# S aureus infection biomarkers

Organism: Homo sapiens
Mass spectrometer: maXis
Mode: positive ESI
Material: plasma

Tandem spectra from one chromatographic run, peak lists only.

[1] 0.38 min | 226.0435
# Major [over 40%]
142.0846
# Moderate [10 to 40%]
114.0535 114.0856 165.0591
# Minor [up to 10%]
96.0772 98.0602 142.9648 164.9192

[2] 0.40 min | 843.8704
# Major [over 40%]
843.8707
# Moderate [10 to 40%]
602.9112
# Minor [up to 10%]
135.0051 149.0163 203.0513 250.9251 256.8189 280.0837 324.9322 372.0647 474.9969 504.8749 528.8740 542.8894 566.0590 603.9178 693.9787 694.9874 715.9578 728.8102 729.8126

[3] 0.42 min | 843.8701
# Major [over 40%]
843.8689
# Moderate [10 to 40%]
602.9116
# Minor [up to 10%]
203.0519 504.8752 516.8716 528.8766 529.8745 542.8915 543.8922 566.0475 603.9158 604.9154 619.9341 620.9316 693.9767 694.9802 715.9506 728.8076 729.8193

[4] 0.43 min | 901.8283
# Major [over 40%]
843.8692
# Moderate [10 to 40%]
602.9092 844.8751
# Minor [up to 10%]
693.9843 845.8616 845.8958 901.8306

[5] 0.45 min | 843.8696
# Major [over 40%]
843.8691
# Moderate [10 to 40%]
602.9124
# Minor [up to 10%]
504.8727 516.8675 528.8747 529.8753 542.8906 543.8858 566.0649 603.9135 604.9214 619.9406 693.9703 694.9771 715.9647 728.8069

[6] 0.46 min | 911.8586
# Major [over 40%]
843.8671
# Moderate [10 to 40%]
602.9128 656.7778 715.9622 803.8856 844.8684
# Minor [up to 10%]
188.0706 203.0435 210.0483 221.0247 372.0651 528.8779 529.8710 542.9061 566.0740 567.0649 603.9108 693.9689 716.9532 717.9592 728.8065 729.8157 730.8217 821.8962 843.7438 845.8688

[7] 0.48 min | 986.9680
# Major [over 40%]
803.8769
# Moderate [10 to 40%]
560.9010 602.9118 652.9709 656.7859 730.8254 804.8818 821.8884
# Minor [up to 10%]
120.0785 166.0847 374.9826 435.0040 449.0195 466.0466 526.0677 528.8724 542.8908 575.9212 591.9432 603.9138 607.9150 626.7780 639.7612 653.9760 731.8300 779.8756 805.8812 822.8909

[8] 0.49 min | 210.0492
# Major [over 40%]
118.0633 146.0586
# Moderate [10 to 40%]
91.0514 120.0425 132.0461 147.0648 174.0534
# Minor [up to 10%]
59.8913 92.0455 93.0525 94.0674 104.0424 136.0726 150.0459

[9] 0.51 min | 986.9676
# Major [over 40%]
803.8770
# Moderate [10 to 40%]
560.9011 602.9114 652.9730 656.7880 730.8263 804.8812 821.8877
# Minor [up to 10%]
120.0792 166.0845 374.9838 435.0037 449.0198 466.0472 500.8765 526.0660 528.8763 542.8907 591.9429 603.9189 607.9149 626.7780 639.7614 652.7935 653.9789 779.8778 805.8833 822.8934

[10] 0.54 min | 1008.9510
# Major [over 40%]
843.8688
# Moderate [10 to 40%]
602.9033 844.8705
# Minor [up to 10%]
210.0441 275.9968 693.9863 728.8063 731.9269 843.6816

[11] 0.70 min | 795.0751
# Major [over 40%]
644.0075
# Moderate [10 to 40%]
174.0499 622.0298 645.0178
# Minor [up to 10%]
229.1106 643.9279

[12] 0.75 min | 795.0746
# Major [over 40%]
644.0115
# Moderate [10 to 40%]
174.0510 645.0126
# Minor [up to 10%]
359.9896 646.0154

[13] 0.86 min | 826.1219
# Major [over 40%]
188.0688 622.0288
# Moderate [10 to 40%]
623.0317
# Minor [up to 10%]
146.0587 189.0741 205.0974 540.0020 624.0370 644.0156

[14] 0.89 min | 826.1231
# Major [over 40%]
188.0698 622.0275
# Moderate [10 to 40%]
205.0939 623.0327
# Minor [up to 10%]
146.0556 189.0722 540.0054 621.8969 624.0303 643.9985

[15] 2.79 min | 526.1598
# Major [over 40%]
106.0639 174.0573 307.1106 324.1371
# Moderate [10 to 40%]
128.0521 147.0890 160.0426 175.0849 189.0675 191.0831 201.0629 213.0651 216.0855 259.0683 262.0882 264.0980 279.1139 325.1367 333.0890 350.1170
# Minor [up to 10%]
132.0442 132.0784 146.0604 209.0904 220.1051 287.0870 289.0995 308.1112

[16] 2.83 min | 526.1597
# Major [over 40%]
106.0635 174.0577 307.1098 324.1356
# Moderate [10 to 40%]
128.0500 147.0914 160.0401 173.0695 175.0846 189.0681 191.0823 201.0648 213.0645 259.0708 261.1038 262.0887 264.0971 279.1147 308.1128 333.0895 350.1177
# Minor [up to 10%]
107.0683 132.0784 134.0585 151.0867 209.0897 218.0920 325.1380

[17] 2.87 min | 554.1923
# Major [over 40%]
106.0634 174.0584 307.1072 324.1349
# Moderate [10 to 40%]
99.0882 107.0689 115.0887 132.0809 143.0803 147.0890 151.0878 160.0415 175.0848 189.0672 201.0650 216.0813 246.1591 248.1332 259.0682 261.1044 262.0886 276.1378 279.1140 289.0953 308.1168 325.1275 333.0902 350.1145

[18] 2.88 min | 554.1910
# Major [over 40%]
106.0627 174.0571 307.1098 324.1355
# Moderate [10 to 40%]
99.0909 100.0728 115.0868 128.0511 134.0571 143.0791 147.0898 151.0831 160.0408 175.0848 189.0681 191.0833 201.0637 248.1401 261.1086 262.0883 279.1158 350.1160
# Minor [up to 10%]
216.0832 250.0889 278.1306 289.1037 304.1075 308.1160

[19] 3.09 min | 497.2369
# Major [over 40%]
495.2395
# Moderate [10 to 40%]
437.2327 497.2414
# Minor [up to 10%]
438.2391 439.2305 495.1736

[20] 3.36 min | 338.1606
# Major [over 40%]
83.0500 99.0444 191.0478 207.0524 208.0526 208.0795 251.0784
# Moderate [10 to 40%]
131.0645 134.0684 198.0558 276.1105 292.0575 303.1457 331.1718

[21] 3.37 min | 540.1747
# Major [over 40%]
106.0635 160.0418 201.0649 259.0713 333.0891
# Moderate [10 to 40%]
132.0427 173.0705 178.0854 200.0373 206.0809 213.0644 217.0627 220.1072 223.1061 232.0641 233.0902 241.0607 249.0898 260.0728 264.0976 285.1229 287.0829 334.0936
# Minor [up to 10%]
179.0894 202.0677 247.0724 365.1144 382.1398

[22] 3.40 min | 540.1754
# Major [over 40%]
106.0638 160.0412 201.0649 259.0705 333.0897
# Moderate [10 to 40%]
173.0704 178.0847 200.0365 206.0802 213.0639 220.1060 223.1072 232.0614 233.0928 241.0606 249.0897 264.0959 287.0825 334.0907 365.1163
# Minor [up to 10%]
107.0668 132.0434 146.0577 202.0656 217.0658 247.0733 285.1211 382.1410

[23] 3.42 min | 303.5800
# Major [over 40%]
106.0620 114.0365 160.0409 189.0546
# Moderate [10 to 40%]
115.0872 153.0323 162.0399 171.0417 175.0844 199.0374 202.0166 207.0622 215.0803 216.0630 217.0454 229.0278 247.0410 265.0493
# Minor [up to 10%]
134.0569 142.0285 143.9955 173.0584 178.0070 180.0315 234.0803 246.0442 250.0418 266.0325

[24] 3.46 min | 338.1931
# Major [over 40%]
163.0276 189.0409 207.0531 233.0686 251.0780 277.0945
# Moderate [10 to 40%]
133.0856 136.0782 145.0154 164.0692 174.0720 181.0373 183.0755 196.0824 208.0581 225.0620 278.0941 315.1562 321.1212
# Minor [up to 10%]
161.0623 227.1074 233.0202 234.0656 240.1120 249.1162 252.0801 259.0793 303.1133

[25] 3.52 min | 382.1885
# Major [over 40%]
98.9838 107.0859 132.0432 133.0876 143.0794 151.9792 160.0405 207.0529 211.0435 221.0656 251.0777 275.0979 277.0992 305.1524 321.1211 347.1643 349.1776 375.2007 382.1880
# Moderate [10 to 40%]
99.0344 139.0740 145.0722 193.0333 233.0748 259.1087 262.1410 371.1707 379.6864

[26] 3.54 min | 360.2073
# Major [over 40%]
189.0424 207.0514 233.0677 251.0783 277.0923
# Moderate [10 to 40%]
89.0572 100.9893 118.9986 133.0854 139.0511 163.0272 174.0717 177.1105 181.0373 196.0845 199.0958 218.0968 234.0694 240.1057 252.0780 262.1191 315.1544 321.1173 337.1712 339.2192
# Minor [up to 10%]
259.0840 271.1328 278.0922

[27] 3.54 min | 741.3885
# Major [over 40%]
741.3887
# Minor [up to 10%]
89.0577 133.0880 177.1126 535.0652 614.6688

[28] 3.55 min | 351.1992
# Major [over 40%]
133.0813 163.0867 164.0912 187.0824 188.0722 190.0843 191.0788 205.0963 207.1124
# Moderate [10 to 40%]
122.0548 147.0582 149.0677 160.0398 162.0994 175.0933 177.1104 205.0713 215.1115 231.1119 243.1121 315.1301

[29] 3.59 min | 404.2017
# Major [over 40%]
99.0442 133.0793 207.0537 251.0758 305.1581 331.1719 347.1678 349.1821 391.1956 393.2066 401.2007 404.2038
# Moderate [10 to 40%]
111.0413 131.0010 181.0385 189.0446 233.0687 238.0944 259.1142 261.1265 277.0990 303.1452 348.1652 375.2007 376.2026 392.1942 393.1776 401.6932

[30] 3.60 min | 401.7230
# Major [over 40%]
103.0361 163.0237 177.1161 207.0519 251.0819 277.0990 321.1190 331.1658 347.1674 365.1452 375.2032 391.1897
# Moderate [10 to 40%]
133.0848 155.0673 183.0817 196.0849 199.0316 221.1314 233.0673 259.0841 259.1248 261.1329 303.1447 305.1551 349.1805 379.1755 393.2091 393.2286

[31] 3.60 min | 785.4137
# Major [over 40%]
785.4169
# Minor [up to 10%]
89.0612 133.0867 177.1097 184.0764 221.1270 459.2760 502.4731 544.5357 693.2889

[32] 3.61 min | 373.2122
# Major [over 40%]
133.0840 177.1118
# Moderate [10 to 40%]
89.0537 133.0627 152.0800 166.0828 169.9888 199.0879 206.9645 242.0424 247.9353 285.1045

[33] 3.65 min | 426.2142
# Major [over 40%]
180.1003 426.2148
# Moderate [10 to 40%]
89.0590 99.0417 111.0454 133.0824 155.0702 207.0550 233.0640 251.0790 261.1300 277.0928 287.1422 305.1550 306.1552 321.1209 331.1733 347.1658 349.1825 375.1968 376.1985 386.1698 391.1907 393.2106 419.2292 423.7052 424.7115
# Minor [up to 10%]
181.1045

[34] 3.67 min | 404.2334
# Major [over 40%]
133.0821 207.0511 233.0685 251.0774 277.0948
# Moderate [10 to 40%]
89.0586 145.0095 163.0246 174.0722 177.1086 181.0373 189.0386 196.0820 199.0928 218.0997 221.1369 234.0675 240.1097 259.0863 260.0519 261.1294 262.1269 303.1060 321.1217 328.1605 365.1500 381.1946 381.6914

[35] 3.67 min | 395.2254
# Major [over 40%]
133.0852 238.0125 242.0440 260.0567
# Moderate [10 to 40%]
89.0582 110.0689 118.0598 133.0671 160.0428 174.0886 177.1056 180.0611 217.1050 241.0361 243.0590 245.0366 256.0247 267.0904 283.0732 285.0939 287.1489 301.0916 303.1034 305.1412 349.0623 350.0555 367.0719 375.1936

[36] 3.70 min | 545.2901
# Major [over 40%]
349.1818 542.2773 542.7759 545.2864
# Moderate [10 to 40%]
133.0880 155.0672 173.0745 217.1002 243.1285 251.0789 261.1300 277.0935 305.1597 321.1191 393.2101 437.2334 481.2634 543.2794
# Minor [up to 10%]
87.0414 89.0566 111.0407 207.0529 233.0642 287.1549 350.1841 391.1920 521.2590 543.7782

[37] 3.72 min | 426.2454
# Major [over 40%]
99.0425 133.0843 163.0264 177.1115 207.0547 233.0698 251.0829 277.0927 321.1233
# Moderate [10 to 40%]
89.0588 111.0398 145.0448 155.0681 161.0565 174.0655 175.1149 189.0441 227.1020 233.0373 243.1112 278.1038 331.1741 365.1193 375.2010 393.2098

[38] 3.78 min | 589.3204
# Major [over 40%]
589.3118
# Moderate [10 to 40%]
133.0840 305.1552 349.1860 393.2072 437.2367 586.3051 586.8044 587.3050
# Minor [up to 10%]
89.0584 111.0411 155.0706 173.0772 177.1107 199.0948 217.1036 243.1196 261.1295 287.1507 350.1847 371.1671 375.2063 477.2346 481.2627 564.2894 564.7888 565.2859 587.8115

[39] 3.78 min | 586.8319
# Major [over 40%]
133.0840 137.0589 177.1110 217.1048 261.1297 305.1573 349.1824 393.2073 437.2351 481.2615 564.2893
# Moderate [10 to 40%]
89.0580 111.0414 155.0673 173.0761 199.0953 243.1211 251.0796 277.1005 287.1484 321.1198 375.1985 394.2097 438.2373 503.2411 547.2718 564.7899 565.2836

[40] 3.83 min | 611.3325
# Major [over 40%]
611.3262
# Moderate [10 to 40%]
608.3179 608.8185 609.3236
# Minor [up to 10%]
89.0586 111.0431 133.0845 155.0682 177.1121 199.0941 217.1046 243.1209 251.0849 261.1293 277.0983 287.1469 305.1550 331.1729 349.1841 393.2091 394.2126 437.2358 438.2367 481.2594 525.2838 586.3015 586.8104 609.8190

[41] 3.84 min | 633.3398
# Major [over 40%]
633.3412
# Moderate [10 to 40%]
89.0584 133.0842 177.1122 243.1240 261.1301 305.1559 349.1834 393.2089 437.2320 481.2595 630.3266 630.8314 631.3362
# Minor [up to 10%]
111.0429 113.0585 155.0701 217.1015 255.1103 287.1493 331.1747 350.1857 375.2007 438.2368 525.2917 608.8215 609.3065 631.8337

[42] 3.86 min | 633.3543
# Major [over 40%]
133.0848 630.3303 630.8333 631.3329
# Moderate [10 to 40%]
89.0577 177.1101 217.1055 243.1211 261.1304 287.1482 305.1554 349.1833 393.2091 437.2363 481.2628 608.3113 631.8406
# Minor [up to 10%]
111.0439 155.0705 173.0801 199.0939 239.1474 251.0788 331.1708 375.2006 438.2375 608.8180 609.3150

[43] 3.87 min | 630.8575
# Major [over 40%]
133.0848 177.1110 261.1297 305.1568 349.1821 393.2090 437.2360 481.2614
# Moderate [10 to 40%]
89.0587 111.0417 137.0583 155.0676 195.1209 199.0934 217.1040 239.1477 243.1212 287.1477 331.1725 375.1988 419.2275 438.2376 482.2638 525.2853 565.2791 608.3222 608.8137 609.3148

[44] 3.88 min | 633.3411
# Major [over 40%]
633.3371
# Moderate [10 to 40%]
630.3281 630.8303 631.3312
# Minor [up to 10%]
89.0590 111.0424 133.0846 137.0602 155.0689 173.0770 177.1095 199.0942 217.1058 261.1306 287.1460 305.1562 349.1822 393.2099 437.2351 438.2382 481.2596 482.2684 525.2865 547.2729 608.3196 608.8209 609.3124 631.8358

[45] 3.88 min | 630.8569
# Major [over 40%]
133.0847 261.1292 305.1565 349.1822 393.2086 437.2335 481.2598 525.2871
# Moderate [10 to 40%]
89.0569 111.0430 137.0589 173.0786 177.1110 199.0926 217.1036 239.1474 243.1216 277.0955 287.1479 331.1713 419.2298 438.2381 482.2646 547.2702 569.3157 608.3107 608.8177 609.3143

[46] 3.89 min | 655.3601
# Major [over 40%]
655.3513
# Moderate [10 to 40%]
133.0839 652.3427 652.8455 653.3478
# Minor [up to 10%]
89.0578 111.0427 137.0578 155.0689 177.1114 217.1044 221.1361 239.1478 243.1209 261.1292 287.1477 305.1557 331.1741 349.1823 375.1989 393.2092 419.2310 437.2379 481.2621 525.2903 630.3296 630.8290 653.8503

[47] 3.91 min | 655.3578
# Major [over 40%]
655.3519
# Moderate [10 to 40%]
652.3444 652.8457 653.3477
# Minor [up to 10%]
89.0582 133.0843 137.0571 155.0664 177.1109 217.1040 243.1227 261.1283 287.1471 305.1561 331.1755 349.1829 375.2004 393.2092 419.2226 437.2346 438.2398 481.2614 482.2651 525.2875 569.3104 630.3362 631.3378 653.8474

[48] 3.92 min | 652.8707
# Major [over 40%]
133.0845 177.1111 261.1295 305.1553 349.1821 393.2081 437.2351 481.2605 525.2891
# Moderate [10 to 40%]
87.0442 89.0573 111.0430 137.0582 155.0688 173.0768 199.0926 217.1041 243.1211 287.1480 331.1740 375.1982 394.2132 438.2397 482.2627 569.3155 609.3052 630.3340 630.8314

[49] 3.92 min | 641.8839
# Major [over 40%]
133.0848 177.1111 393.2070 437.2350 481.2580
# Moderate [10 to 40%]
89.0575 95.0498 111.0406 137.0591 155.0660 173.0775 195.1212 199.0955 217.1045 239.1470 243.1228 261.1324 287.1465 305.1552 327.2043 331.1721 349.1841 525.2902
# Minor [up to 10%]
87.0432 134.0872 221.1387 375.1998 463.2589

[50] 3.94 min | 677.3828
# Major [over 40%]
133.0843 674.3554 674.8594 675.3607
# Moderate [10 to 40%]
177.1106 261.1292 305.1554 349.1817 393.2088 437.2346 481.2607 525.2859 652.3435 675.8622
# Minor [up to 10%]
89.0578 137.0582 155.0674 199.0958 217.1028 243.1215 287.1472 331.1743 350.1862 375.1991 463.2501 569.3121 652.8437 653.3378

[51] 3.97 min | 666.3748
# Major [over 40%]
133.0842 177.1096 261.1284 305.1569 393.2100 437.2327 481.2602 525.2891
# Moderate [10 to 40%]
87.0419 89.0571 111.0413 131.0676 137.0581 155.0679 195.1226 199.0945 217.1020 221.1303 239.1463 243.1218 283.1794 287.1491 349.1845 419.2245 463.2509 482.2661 526.2992 569.3123
